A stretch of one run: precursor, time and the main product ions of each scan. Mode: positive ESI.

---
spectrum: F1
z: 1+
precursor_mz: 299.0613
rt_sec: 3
ions:
  73.047: 11
  91.058: 27
  92.057: 4
  93.055: 4
  227.040: 11
  268.997: 39
  276.065: 4
  283.049: 17
  285.028: 100
  299.060: 9

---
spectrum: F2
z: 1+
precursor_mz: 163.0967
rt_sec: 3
ions:
  73.047: 30
  91.058: 100
  93.037: 8
  149.045: 10

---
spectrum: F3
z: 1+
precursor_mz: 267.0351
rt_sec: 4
ions:
  73.047: 48
  91.058: 100
  100.030: 7
  178.159: 8
  184.038: 9
  227.021: 13
  229.001: 31
  247.013: 11
  252.983: 15
  265.022: 12
  267.033: 11

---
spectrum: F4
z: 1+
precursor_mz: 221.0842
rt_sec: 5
ions:
  73.047: 40
  91.058: 100
  221.085: 9

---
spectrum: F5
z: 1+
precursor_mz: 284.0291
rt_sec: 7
ions:
  91.058: 18
  92.057: 14
  93.055: 14
  224.972: 22
  267.997: 26
  269.978: 100
  270.003: 37
  280.906: 14

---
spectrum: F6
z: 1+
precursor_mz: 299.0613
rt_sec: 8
ions:
  53.959: 4
  73.047: 13
  75.044: 5
  91.058: 24
  93.054: 8
  227.040: 8
  268.997: 41
  283.049: 16
  285.028: 100
  299.060: 10

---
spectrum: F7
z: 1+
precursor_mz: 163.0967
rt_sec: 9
ions:
  73.047: 33
  91.058: 100
  93.037: 10
  149.045: 9

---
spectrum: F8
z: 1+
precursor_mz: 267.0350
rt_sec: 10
ions:
  73.047: 51
  91.058: 100
  101.118: 8
  138.891: 8
  182.049: 8
  227.022: 13
  229.001: 26
  247.010: 9
  252.982: 28
  265.020: 9
  267.031: 11

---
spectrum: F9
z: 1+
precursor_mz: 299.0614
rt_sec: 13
ions:
  62.887: 10
  91.058: 30
  105.855: 10
  106.851: 11
  107.900: 11
  268.996: 35
  285.028: 88
  289.819: 12
  299.060: 100

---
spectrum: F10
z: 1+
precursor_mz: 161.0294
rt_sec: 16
ions:
  103.024: 21
  105.003: 6
  121.035: 15
  131.019: 5
  133.035: 100
  133.065: 30
  151.045: 56
  161.029: 69

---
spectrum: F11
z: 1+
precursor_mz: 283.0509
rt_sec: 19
ions:
  56.965: 18
  60.933: 12
  63.029: 12
  83.038: 13
  91.057: 16
  218.994: 20
  227.036: 17
  229.049: 23
  237.056: 15
  255.065: 100
  265.216: 14
  267.253: 14
  268.974: 89
  273.075: 39
  275.060: 44

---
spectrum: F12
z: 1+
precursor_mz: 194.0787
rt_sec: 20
ions:
  135.044: 5
  141.970: 4
  149.012: 12
  149.059: 11
  165.987: 14
  167.023: 6
  170.914: 20
  170.973: 6
  188.924: 100
  189.000: 6
  194.079: 90

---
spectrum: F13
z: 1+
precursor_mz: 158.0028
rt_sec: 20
ions:
  72.081: 6
  78.997: 7
  97.008: 38
  106.992: 22
  113.060: 6
  125.003: 100

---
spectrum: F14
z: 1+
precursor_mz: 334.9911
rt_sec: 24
ions:
  181.097: 19
  221.860: 7
  221.881: 11
  249.040: 6
  253.026: 18
  261.980: 18
  270.992: 13
  289.002: 23
  299.015: 7
  317.025: 100
  317.062: 7
  334.990: 14

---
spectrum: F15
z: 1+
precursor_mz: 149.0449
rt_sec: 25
ions:
  65.039: 40
  73.047: 46
  75.027: 20
  91.058: 100
  93.037: 53
  93.897: 19
  111.023: 39
  121.028: 74
  125.003: 29
  131.049: 29
  141.829: 19
  149.045: 77

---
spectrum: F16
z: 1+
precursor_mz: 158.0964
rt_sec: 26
ions:
  72.081: 7
  78.998: 7
  97.008: 34
  106.992: 19
  113.060: 7
  125.003: 100
  158.096: 89

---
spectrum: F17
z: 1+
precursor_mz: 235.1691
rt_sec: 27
ions:
  57.070: 38
  120.080: 7
  150.807: 5
  179.107: 38
  224.975: 7
  235.169: 100

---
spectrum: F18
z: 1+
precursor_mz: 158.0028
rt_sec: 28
ions:
  72.081: 6
  78.998: 8
  97.008: 35
  106.992: 22
  113.060: 6
  125.003: 100

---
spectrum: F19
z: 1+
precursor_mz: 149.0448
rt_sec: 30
ions:
  65.039: 15
  73.047: 55
  75.027: 30
  91.058: 100
  93.037: 45
  121.028: 54
  121.038: 12
  121.065: 16
  131.049: 18
  149.045: 59

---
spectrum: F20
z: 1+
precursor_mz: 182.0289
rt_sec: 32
ions:
  80.945: 7
  116.966: 15
  130.982: 20
  144.997: 14
  156.997: 8
  159.013: 100

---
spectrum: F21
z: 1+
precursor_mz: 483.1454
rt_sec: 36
ions:
  205.966: 11
  218.931: 18
  262.029: 5
  287.024: 8
  303.317: 6
  305.035: 100
  323.045: 5
  483.144: 6

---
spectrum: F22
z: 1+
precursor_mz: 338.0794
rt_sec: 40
ions:
  70.065: 7
  115.101: 6
  153.065: 5
  193.796: 6
  220.803: 20
  220.826: 6
  227.011: 13
  245.022: 15
  253.062: 37
  255.232: 6
  267.041: 6
  269.057: 26
  271.074: 100
  287.067: 10
  297.054: 32
  315.064: 44

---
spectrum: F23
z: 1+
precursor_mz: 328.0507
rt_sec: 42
ions:
  70.066: 15
  187.955: 6
  205.966: 14
  225.000: 8
  244.018: 9
  259.030: 10
  287.024: 14
  305.034: 100

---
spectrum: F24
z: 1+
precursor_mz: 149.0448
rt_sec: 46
ions:
  50.953: 10
  65.039: 18
  73.047: 50
  75.027: 20
  91.058: 100
  93.037: 64
  121.028: 45
  149.044: 66

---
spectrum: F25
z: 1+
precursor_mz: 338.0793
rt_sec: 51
ions:
  55.968: 5
  62.910: 5
  70.065: 7
  106.005: 5
  114.069: 5
  141.995: 9
  153.065: 7
  167.117: 7
  178.134: 5
  179.117: 5
  222.752: 11
  227.011: 16
  245.022: 20
  253.063: 41
  269.058: 30
  271.074: 100
  287.068: 21
  297.052: 43
  315.064: 66

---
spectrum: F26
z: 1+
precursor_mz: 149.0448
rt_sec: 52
ions:
  73.047: 36
  75.027: 19
  91.058: 100
  93.037: 48
  98.863: 7
  121.028: 27
  121.038: 7
  121.065: 8
  131.048: 10
  149.044: 52

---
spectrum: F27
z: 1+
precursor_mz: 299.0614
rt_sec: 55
ions:
  57.963: 5
  60.962: 5
  63.003: 5
  91.058: 8
  222.896: 7
  222.918: 13
  268.996: 11
  281.051: 8
  283.029: 15
  285.027: 29
  299.061: 100

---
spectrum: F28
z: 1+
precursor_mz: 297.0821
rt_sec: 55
ions:
  73.047: 17
  91.058: 31
  153.065: 4
  209.000: 4
  225.001: 5
  225.042: 13
  227.011: 7
  245.022: 9
  253.063: 15
  266.999: 37
  267.033: 4
  267.043: 4
  269.058: 11
  271.074: 36
  281.051: 17
  283.030: 100
  287.069: 9

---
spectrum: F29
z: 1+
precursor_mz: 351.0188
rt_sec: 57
ions:
  107.050: 7
  177.822: 5
  208.999: 14
  224.999: 8
  238.147: 7
  261.980: 10
  276.953: 6
  333.052: 100
  351.018: 64

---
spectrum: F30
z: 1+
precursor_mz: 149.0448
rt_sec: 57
ions:
  73.047: 42
  75.027: 23
  91.058: 100
  93.037: 39
  121.029: 35
  137.138: 10
  149.044: 50

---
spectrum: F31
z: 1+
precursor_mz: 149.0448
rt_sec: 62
ions:
  59.927: 9
  65.039: 25
  73.047: 37
  75.027: 24
  91.058: 100
  93.037: 41
  121.028: 56
  121.038: 20
  131.023: 11
  131.049: 19
  149.044: 53

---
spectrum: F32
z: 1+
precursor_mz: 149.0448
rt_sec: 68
ions:
  65.039: 13
  73.047: 47
  75.027: 24
  91.058: 100
  93.038: 42
  121.028: 52
  121.038: 14
  129.898: 8
  131.033: 11
  149.045: 73

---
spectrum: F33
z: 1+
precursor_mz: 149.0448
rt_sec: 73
ions:
  59.037: 9
  64.895: 8
  65.039: 25
  73.047: 47
  75.027: 36
  91.058: 100
  93.037: 43
  93.054: 10
  115.970: 13
  121.028: 55
  149.045: 79

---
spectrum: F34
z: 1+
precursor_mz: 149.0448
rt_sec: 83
ions:
  65.039: 10
  68.928: 9
  73.047: 40
  75.027: 29
  91.058: 100
  93.037: 45
  95.980: 9
  115.969: 13
  121.028: 37
  121.038: 10
  149.045: 59

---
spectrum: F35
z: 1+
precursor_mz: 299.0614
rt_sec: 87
ions:
  90.979: 4
  91.058: 9
  221.078: 8
  221.100: 12
  242.000: 4
  268.996: 10
  283.027: 19
  285.027: 25
  299.061: 100

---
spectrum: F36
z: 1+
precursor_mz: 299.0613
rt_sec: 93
ions:
  73.047: 8
  91.057: 9
  103.918: 5
  122.157: 6
  261.275: 5
  268.995: 8
  271.121: 5
  283.029: 15
  285.027: 32
  299.061: 100

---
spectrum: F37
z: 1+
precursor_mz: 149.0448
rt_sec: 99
ions:
  73.047: 35
  75.027: 23
  91.058: 100
  93.037: 48
  93.071: 9
  121.028: 36
  121.065: 11
  149.045: 56

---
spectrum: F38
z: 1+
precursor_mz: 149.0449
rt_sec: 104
ions:
  65.039: 10
  66.097: 8
  73.047: 36
  75.027: 28
  91.058: 100
  93.037: 38
  96.989: 9
  115.970: 17
  121.028: 34
  138.987: 9
  149.045: 52

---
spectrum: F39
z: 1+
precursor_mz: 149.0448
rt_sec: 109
ions:
  61.994: 9
  73.047: 30
  75.027: 25
  91.058: 100
  93.037: 43
  119.001: 16
  121.029: 46
  121.038: 10
  121.064: 10
  128.007: 9
  131.049: 18
  136.001: 10
  149.044: 48

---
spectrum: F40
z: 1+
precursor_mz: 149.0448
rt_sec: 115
ions:
  56.930: 6
  65.039: 15
  73.047: 36
  75.027: 28
  91.058: 100
  93.037: 37
  93.070: 7
  119.001: 13
  121.028: 25
  121.048: 9
  130.902: 7
  131.049: 15
  149.044: 49

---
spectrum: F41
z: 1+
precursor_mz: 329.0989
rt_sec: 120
ions:
  59.923: 3
  84.960: 7
  225.274: 3
  247.851: 3
  255.061: 18
  267.063: 7
  283.076: 3
  285.072: 16
  301.049: 6
  301.086: 71
  311.089: 5
  319.096: 42
  329.099: 100

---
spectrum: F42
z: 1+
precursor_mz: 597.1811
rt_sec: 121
ions:
  220.825: 5
  343.076: 100
  353.061: 12
  371.071: 6
  569.181: 11

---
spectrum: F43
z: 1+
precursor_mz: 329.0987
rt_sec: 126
ions:
  84.960: 8
  91.033: 5
  98.985: 4
  225.013: 8
  255.063: 13
  267.063: 5
  283.074: 8
  285.074: 17
  301.085: 100
  319.096: 59
  329.099: 85

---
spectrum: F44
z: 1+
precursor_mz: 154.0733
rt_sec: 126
ions:
  70.066: 89
  91.054: 4
  112.027: 7
  126.079: 5
  130.068: 6
  137.070: 4
  152.063: 5
  154.074: 100

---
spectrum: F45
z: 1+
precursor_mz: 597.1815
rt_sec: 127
ions:
  83.102: 4
  217.275: 5
  219.002: 9
  219.026: 11
  288.069: 4
  303.334: 8
  343.033: 8
  343.077: 100
  353.061: 14
  354.740: 5
  569.187: 10

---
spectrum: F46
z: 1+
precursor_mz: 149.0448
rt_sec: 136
ions:
  65.039: 14
  67.978: 9
  73.047: 50
  75.027: 34
  91.058: 100
  93.037: 40
  116.966: 10
  121.028: 34
  121.039: 9
  131.049: 33
  149.045: 49

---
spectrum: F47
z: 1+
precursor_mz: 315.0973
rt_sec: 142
ions:
  94.891: 5
  163.850: 5
  201.830: 5
  208.063: 22
  209.070: 12
  224.056: 5
  225.007: 6
  236.059: 9
  237.039: 8
  237.065: 100
  254.068: 12
  255.076: 6

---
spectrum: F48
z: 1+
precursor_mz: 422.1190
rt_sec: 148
ions:
  118.050: 6
  188.034: 16
  201.065: 5
  229.060: 9
  231.077: 10
  259.071: 27
  277.081: 13
  305.076: 100
  404.108: 6

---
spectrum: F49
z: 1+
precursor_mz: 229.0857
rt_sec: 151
ions:
  55.018: 6
  70.066: 7
  100.025: 6
  141.069: 29
  147.045: 8
  153.070: 10
  155.086: 54
  159.044: 7
  159.080: 7
  165.070: 20
  167.086: 8
  169.065: 60
  173.059: 12
  181.098: 12
  183.045: 17
  183.080: 100
  211.076: 23
  229.085: 92

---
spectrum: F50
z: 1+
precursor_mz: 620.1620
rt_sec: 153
ions:
  162.018: 12
  220.755: 5
  225.065: 12
  231.040: 16
  233.055: 6
  272.066: 28
  279.060: 7
  284.067: 19
  302.077: 36
  324.097: 5
  348.082: 100
  378.092: 22
  396.102: 7

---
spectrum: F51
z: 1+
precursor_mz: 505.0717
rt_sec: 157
ions:
  72.885: 3
  275.059: 17
  301.039: 14
  453.113: 9
  479.091: 16
  505.072: 100

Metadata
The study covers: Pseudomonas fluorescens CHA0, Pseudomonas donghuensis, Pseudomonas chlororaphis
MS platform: Q Exactive HF
Preparation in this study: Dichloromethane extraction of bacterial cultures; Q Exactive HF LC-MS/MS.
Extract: dichloromethane
Dataset: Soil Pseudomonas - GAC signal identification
